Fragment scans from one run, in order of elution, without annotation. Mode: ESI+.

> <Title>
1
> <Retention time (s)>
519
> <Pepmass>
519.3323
133.0863, 87
144.0760, 48
166.0895, 63
177.1124, 63
282.2762, 75
516.3411, 44
517.3685, 45
519.3318, 999

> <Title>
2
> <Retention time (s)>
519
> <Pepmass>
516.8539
133.0884, 606
144.0758, 882
166.0870, 443
177.1123, 999
282.2765, 482
284.2705, 435
333.1872, 669
377.2146, 505

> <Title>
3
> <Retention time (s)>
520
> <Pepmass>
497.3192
133.0872, 84
177.1165, 84
289.1677, 82
333.1963, 51
377.2124, 50
497.3193, 999

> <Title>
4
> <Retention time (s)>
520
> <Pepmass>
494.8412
102.0694, 673
133.0877, 931
144.0785, 999
166.0886, 470
177.1125, 903
188.1039, 780
289.1633, 466
333.1851, 577
377.2167, 697

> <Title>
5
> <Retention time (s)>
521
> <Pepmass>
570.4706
105.0716, 31
153.1270, 45
243.1599, 999
244.1644, 150
245.1664, 28
283.2632, 916
284.2672, 156
285.2644, 28
311.2916, 24
567.3777, 31
570.4728, 372

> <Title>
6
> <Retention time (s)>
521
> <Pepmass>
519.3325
282.2768, 230
377.2086, 131
519.3306, 999

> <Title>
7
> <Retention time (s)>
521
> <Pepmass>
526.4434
133.0833, 51
177.1126, 62
199.1326, 798
200.1377, 174
283.2640, 999
284.2660, 211
526.4459, 317

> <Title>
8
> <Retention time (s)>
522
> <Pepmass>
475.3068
133.0864, 71
144.0743, 54
165.0935, 45
177.1107, 50
189.0428, 67
282.2853, 60
377.2131, 70
475.3054, 999

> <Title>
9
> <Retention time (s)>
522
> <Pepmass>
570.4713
135.1184, 28
153.1299, 32
177.1150, 37
185.1135, 50
213.1474, 33
229.1464, 30
243.1594, 791
244.1616, 140
283.2637, 999
284.2669, 194
297.2805, 28
309.2795, 44
570.4699, 376

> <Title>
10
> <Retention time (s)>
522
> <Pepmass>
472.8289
133.0867, 698
144.0796, 919
166.0882, 627
177.1122, 999
311.2926, 509
333.1884, 858
375.1990, 495
377.2170, 768

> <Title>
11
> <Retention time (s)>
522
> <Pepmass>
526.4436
109.1007, 31
199.1333, 638
200.1395, 100
283.2642, 999
284.2666, 219
311.2906, 52
526.4464, 277

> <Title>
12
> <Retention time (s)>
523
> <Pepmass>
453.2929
177.1118, 67
289.1617, 87
453.2907, 999

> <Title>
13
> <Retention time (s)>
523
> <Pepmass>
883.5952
133.0840, 25
879.6400, 23
883.5960, 999

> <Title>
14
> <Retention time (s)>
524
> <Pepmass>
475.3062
333.1879, 126
337.1620, 164
475.3042, 999

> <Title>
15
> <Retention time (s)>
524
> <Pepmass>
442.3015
311.2945, 999
312.2983, 145
325.3124, 17
440.4438, 13

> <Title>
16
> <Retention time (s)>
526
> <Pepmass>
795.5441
133.0875, 12
177.1154, 11
795.5445, 999

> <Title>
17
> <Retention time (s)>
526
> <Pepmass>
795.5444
133.0873, 7
791.5825, 8
792.5972, 8
795.5437, 999

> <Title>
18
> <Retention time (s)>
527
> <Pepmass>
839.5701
177.1114, 31
839.5710, 999

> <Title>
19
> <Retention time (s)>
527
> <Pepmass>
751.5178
133.0857, 8
751.5178, 999

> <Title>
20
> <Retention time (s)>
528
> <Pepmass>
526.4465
109.1014, 39
199.1339, 786
200.1366, 102
201.1374, 16
283.2644, 999
284.2671, 195
285.2690, 21
311.2947, 11
526.4460, 201

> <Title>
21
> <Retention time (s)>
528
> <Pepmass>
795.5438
177.1104, 14
795.5432, 999

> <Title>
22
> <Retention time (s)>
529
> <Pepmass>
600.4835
125.0982, 40
215.1282, 796
216.1314, 132
311.2954, 999
312.2969, 285
313.2983, 38
600.4839, 282

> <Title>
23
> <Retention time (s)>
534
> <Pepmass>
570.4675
125.0960, 15
133.0870, 29
177.1129, 24
215.1286, 749
216.1314, 99
217.1349, 14
311.2953, 999
312.2980, 173
313.3002, 17
368.3519, 23
568.4421, 10
570.4718, 290

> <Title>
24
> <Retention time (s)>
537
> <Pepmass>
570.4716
97.1004, 12
125.0971, 21
133.0860, 27
177.1122, 16
215.1290, 915
216.1320, 105
217.1353, 11
311.2957, 999
312.2988, 203
313.3003, 25
570.4728, 281

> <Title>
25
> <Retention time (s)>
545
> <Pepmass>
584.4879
121.1052, 31
139.1116, 42
199.1326, 27
227.1643, 120
228.1684, 23
229.1443, 922
230.1468, 111
231.1523, 23
283.2623, 142
284.2676, 47
311.2935, 999
312.2973, 195
313.2984, 29
584.4855, 373

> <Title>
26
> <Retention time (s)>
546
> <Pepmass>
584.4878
199.1337, 35
213.1465, 35
227.1629, 79
229.1433, 781
230.1469, 127
283.2632, 131
311.2944, 999
312.2982, 260
325.3053, 33
584.4868, 376

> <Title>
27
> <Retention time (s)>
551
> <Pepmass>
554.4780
199.1333, 274
200.1387, 45
227.1648, 794
228.1674, 165
283.2636, 999
284.2672, 203
311.2946, 285
312.2950, 43
554.4758, 404

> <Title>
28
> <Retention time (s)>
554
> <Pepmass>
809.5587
369.3036, 42
809.5583, 999

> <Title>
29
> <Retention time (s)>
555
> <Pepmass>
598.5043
135.1151, 39
153.1297, 20
227.1633, 19
241.1808, 23
243.1600, 974
244.1616, 137
245.1687, 26
283.2641, 50
309.2778, 24
311.2948, 999
312.2977, 267
313.2989, 37
598.5037, 431

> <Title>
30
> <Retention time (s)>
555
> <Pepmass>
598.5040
107.0863, 19
135.1174, 20
153.1256, 18
241.1809, 25
243.1604, 925
244.1632, 115
245.1647, 22
283.2631, 38
284.2702, 14
311.2954, 999
312.2974, 256
313.3006, 44
596.4921, 13
598.5042, 373

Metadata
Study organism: Homo sapiens
Acquired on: maXis
Material: child mattress dust
Health: no asthma
Project: Mattress Dust
Accession: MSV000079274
